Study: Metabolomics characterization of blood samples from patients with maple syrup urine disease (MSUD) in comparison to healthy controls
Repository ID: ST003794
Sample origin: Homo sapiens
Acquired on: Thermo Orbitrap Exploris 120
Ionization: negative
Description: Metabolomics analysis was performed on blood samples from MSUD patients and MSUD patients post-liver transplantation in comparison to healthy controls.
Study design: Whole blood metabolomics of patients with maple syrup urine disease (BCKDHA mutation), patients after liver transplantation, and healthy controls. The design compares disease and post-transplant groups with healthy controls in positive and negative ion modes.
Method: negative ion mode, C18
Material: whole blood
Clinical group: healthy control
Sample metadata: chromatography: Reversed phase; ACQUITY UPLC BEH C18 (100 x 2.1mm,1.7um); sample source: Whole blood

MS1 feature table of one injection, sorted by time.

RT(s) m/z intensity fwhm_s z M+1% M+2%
102 277.9762 8.6e4 2 - - -
102 641.0907 7.1e4 42 - - -
102 98.9391 2.1e5 3 - - -
102 470.1964 2.1e5 2 1 24 -
102 238.0774 1.2e5 2 - - -
102 188.9516 8.2e4 3 - - -
102 190.9484 7.0e4 1 - - -
102 214.1449 6.4e4 2 - - -
102 518.2178 6.3e4 2 - - -
102 401.2406 5.6e4 2 - - -
102 246.9917 5.2e4 3 - - -
102 204.0670 4.4e4 3 - - -
103 172.0404 7.3e4 2 - - -
103 236.1292 7.2e4 2 - - -
103 245.0489 6.1e4 3 - - -
103 273.1709 5.8e4 4 - - -
103 230.9969 5.7e5 2 1 8 5
103 101.9337 5.7e5 2 - - -
103 229.1445 3.2e5 2 1 13 -
103 158.1187 1.9e5 2 - - -
103 255.1139 1.7e5 2 1 14 -
103 188.0717 1.1e5 2 - - -
103 206.9408 1.0e5 10 - - -
103 322.1661 9.1e4 2 - - -
103 243.1238 6.6e4 9 - - -
103 313.1195 2.2e5 3 1 21 -
103 207.0120 2.1e5 1 1 11 -
103 182.0095 1.8e5 3 - - -
103 303.1215 7.6e4 2 - - -
103 398.0780 7.1e4 2 - - -
103 133.0659 6.7e4 2 - - -
104 397.1504 5.8e5 3 1 23 -
104 583.2807 2.2e5 2 1 40 -
104 115.0765 2.1e5 6 - - -
104 241.1445 1.3e5 2 - - -
104 321.0437 7.2e4 2 - - -
104 541.2657 6.3e4 2 - - -
104 331.1300 6.2e4 3 - - -
104 284.1140 6.1e4 2 - - -
104 327.1430 4.6e4 2 - - -
